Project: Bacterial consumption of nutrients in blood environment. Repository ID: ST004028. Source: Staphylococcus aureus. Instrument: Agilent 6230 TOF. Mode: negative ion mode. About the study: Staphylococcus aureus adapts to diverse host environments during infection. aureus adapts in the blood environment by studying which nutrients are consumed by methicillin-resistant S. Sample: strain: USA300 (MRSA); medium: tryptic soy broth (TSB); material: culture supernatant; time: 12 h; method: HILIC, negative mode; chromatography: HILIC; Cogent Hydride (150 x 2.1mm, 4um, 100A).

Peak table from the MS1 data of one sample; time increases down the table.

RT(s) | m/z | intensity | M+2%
637 | 467.175 | 5.5e3 | -
637 | 411.140 | 5.3e3 | -
638 | 609.158 | 7.3e3 | -
639 | 734.264 | 1.1e4 | 44
639 | 698.286 | 6.8e3 | -
639 | 600.245 | 6.0e3 | -
639 | 936.384 | 5.9e3 | -
640 | 296.098 | 4.3e4 | -
640 | 250.093 | 3.4e4 | -
640 | 571.129 | 1.8e4 | -
640 | 665.302 | 1.3e4 | 44
640 | 718.268 | 6.3e3 | -
641 | 309.155 | 9.5e3 | -
641 | 1037.999 | 6.0e3 | -
643 | 270.954 | 7.5e3 | -
643 | 238.988 | 6.4e3 | -
644 | 406.149 | 1.1e4 | -
644 | 441.209 | 6.4e3 | -
645 | 618.672 | 7.2e3 | -
645 | 408.155 | 5.4e3 | -
646 | 770.341 | 1.4e4 | -
646 | 566.258 | 1.3e4 | -
646 | 590.196 | 9.0e3 | -
646 | 600.227 | 7.0e3 | -
646 | 658.184 | 5.2e3 | -
647 | 568.213 | 3.2e4 | 40
647 | 705.330 | 9.5e3 | -
647 | 350.102 | 6.6e3 | -
647 | 486.186 | 6.5e3 | -
647 | 732.299 | 5.5e3 | -
648 | 967.398 | 2.7e4 | 14
648 | 945.416 | 1.7e4 | 18
648 | 407.166 | 1.0e4 | -
649 | 264.109 | 2.4e4 | -
649 | 310.114 | 2.3e4 | -
649 | 329.146 | 5.2e3 | -
650 | 297.102 | 1.9e4 | -
650 | 513.221 | 1.7e4 | -
650 | 768.894 | 8.7e3 | -
650 | 535.208 | 8.7e3 | -
650 | 333.084 | 8.3e3 | -
650 | 557.186 | 7.8e3 | -
650 | 355.063 | 7.2e3 | -
650 | 358.048 | 5.7e3 | -
651 | 238.984 | 5.9e3 | -
652 | 420.164 | 1.7e4 | -
652 | 422.168 | 1.5e4 | -
653 | 277.107 | 2.5e4 | 39
653 | 355.122 | 1.9e4 | -
653 | 479.228 | 1.4e4 | -
654 | 720.302 | 1.4e4 | -
655 | 716.282 | 1.2e4 | -
655 | 774.243 | 9.9e3 | 49
655 | 1183.609 | 8.1e3 | -
655 | 764.214 | 5.5e3 | 73
655 | 462.175 | 5.3e3 | -
656 | 818.407 | 3.8e4 | 19
656 | 648.296 | 3.0e4 | -
656 | 840.389 | 1.9e4 | 21
656 | 706.256 | 1.5e4 | 54
656 | 678.276 | 1.3e4 | -
656 | 670.278 | 9.6e3 | -
656 | 696.229 | 7.8e3 | -
656 | 784.273 | 7.1e3 | -
656 | 898.349 | 6.2e3 | 67
658 | 291.122 | 2.0e4 | -
658 | 697.240 | 6.7e3 | -
659 | 369.137 | 1.4e4 | -
659 | 493.243 | 8.1e3 | -
659 | 571.130 | 7.6e3 | -
660 | 136.863 | 3.1e4 | -
660 | 500.184 | 1.2e4 | -
660 | 98.957 | 8.1e3 | -
660 | 306.081 | 6.8e3 | -
660 | 756.267 | 5.6e3 | -
660 | 424.163 | 5.2e3 | -
661 | 129.975 | 1.3e4 | -
661 | 431.024 | 1.0e4 | -
661 | 316.947 | 8.3e3 | -
661 | 209.971 | 7.5e3 | -
661 | 509.040 | 7.3e3 | -
661 | 351.086 | 6.9e3 | -
662 | 130.956 | 1.9e4 | -
662 | 204.969 | 1.2e4 | -
662 | 1037.989 | 5.9e3 | -
663 | 651.345 | 1.8e4 | -
663 | 296.052 | 1.4e4 | -
663 | 298.049 | 6.4e3 | -
664 | 140.985 | 3.2e4 | -
664 | 172.940 | 2.8e4 | -
664 | 132.949 | 1.7e4 | -
664 | 357.041 | 1.3e4 | -
664 | 499.010 | 7.2e3 | -
665 | 335.061 | 1.7e4 | -
665 | 232.934 | 7.3e3 | -
665 | 357.131 | 6.4e3 | -
665 | 162.911 | 5.2e3 | -
666 | 121.943 | 9.4e3 | -
666 | 365.034 | 5.6e3 | -
667 | 297.046 | 4.4e4 | -
667 | 239.088 | 2.8e4 | -
667 | 90.134 | 8.4e3 | -
667 | 153.972 | 5.5e3 | -
668 | 164.946 | 2.6e4 | -
668 | 550.261 | 1.7e4 | -
668 | 629.260 | 1.3e4 | -
668 | 363.037 | 1.3e4 | -
668 | 238.930 | 1.0e4 | -
668 | 351.096 | 9.1e3 | -
668 | 250.965 | 6.0e3 | -
668 | 651.241 | 5.9e3 | -
668 | 307.077 | 5.5e3 | -
668 | 315.128 | 5.2e3 | -
669 | 104.953 | 2.6e4 | -
670 | 119.946 | 2.1e4 | -
670 | 160.841 | 1.6e4 | -
670 | 162.838 | 1.4e4 | -
670 | 667.340 | 1.3e4 | -
670 | 154.972 | 1.2e4 | -
670 | 547.120 | 7.9e3 | -
670 | 306.918 | 7.2e3 | -
670 | 103.975 | 5.8e3 | -
670 | 296.889 | 5.2e3 | -
671 | 126.954 | 6.6e3 | -
672 | 264.147 | 4.6e4 | -
672 | 266.144 | 1.8e4 | -
672 | 566.999 | 5.4e3 | -
673 | 265.145 | 7.3e3 | -
674 | 1037.998 | 6.5e3 | -
675 | 1021.614 | 6.9e3 | -
676 | 245.124 | 1.1e4 | -
676 | 281.103 | 9.8e3 | -
676 | 463.196 | 9.8e3 | -
676 | 319.066 | 6.8e3 | -
676 | 536.247 | 5.6e3 | -
677 | 290.109 | 2.1e4 | -
678 | 293.101 | 2.7e4 | -
678 | 352.092 | 1.3e4 | -
678 | 337.107 | 1.0e4 | -
678 | 415.127 | 8.0e3 | -
678 | 354.095 | 5.6e3 | -
679 | 257.124 | 1.9e4 | -
679 | 316.114 | 1.8e4 | -
679 | 371.123 | 1.4e4 | -
679 | 695.301 | 1.4e4 | -
679 | 501.247 | 1.4e4 | -
679 | 260.123 | 8.5e3 | -
679 | 212.020 | 7.2e3 | -
679 | 800.499 | 6.0e3 | -
679 | 447.180 | 5.9e3 | -
679 | 434.173 | 5.4e3 | -
680 | 283.103 | 4.2e4 | -
680 | 629.308 | 3.5e4 | -
680 | 375.152 | 2.8e4 | -
680 | 505.243 | 2.7e4 | -
680 | 373.207 | 2.5e4 | -
680 | 566.277 | 1.6e4 | -
680 | 590.333 | 1.2e4 | -
680 | 847.423 | 8.8e3 | -
680 | 402.192 | 8.1e3 | -
680 | 925.512 | 5.8e3 | -
680 | 509.268 | 5.4e3 | -
681 | 453.210 | 4.0e4 | -
681 | 396.188 | 2.2e4 | -
681 | 591.283 | 1.8e4 | -
681 | 270.059 | 1.7e4 | -
681 | 803.420 | 1.6e4 | -
681 | 705.373 | 1.4e4 | -
681 | 338.097 | 1.2e4 | -
681 | 359.192 | 7.5e3 | -
681 | 407.235 | 7.4e3 | -
681 | 774.446 | 7.1e3 | -
681 | 736.386 | 5.7e3 | -
681 | 340.196 | 5.5e3 | -
682 | 673.401 | 2.9e4 | -
682 | 380.228 | 2.4e4 | -
682 | 224.103 | 1.6e4 | -
682 | 301.129 | 1.6e4 | -
682 | 526.332 | 1.4e4 | -
682 | 562.332 | 1.2e4 | -
682 | 480.217 | 7.6e3 | -
682 | 467.255 | 7.6e3 | -
682 | 210.084 | 6.8e3 | -
682 | 364.150 | 6.4e3 | -
682 | 596.295 | 5.2e3 | -
683 | 502.284 | 3.8e4 | -
683 | 746.356 | 3.5e4 | 15
683 | 684.383 | 2.3e4 | -
683 | 553.370 | 2.0e4 | -
683 | 920.466 | 2.0e4 | -
683 | 471.243 | 1.7e4 | -
683 | 812.433 | 1.5e4 | -
683 | 357.249 | 1.3e4 | -
683 | 720.355 | 1.2e4 | -
683 | 798.378 | 9.0e3 | -
683 | 894.468 | 8.6e3 | -
683 | 546.248 | 8.4e3 | -
683 | 371.265 | 7.0e3 | -
683 | 751.388 | 6.5e3 | -
683 | 942.449 | 6.1e3 | -
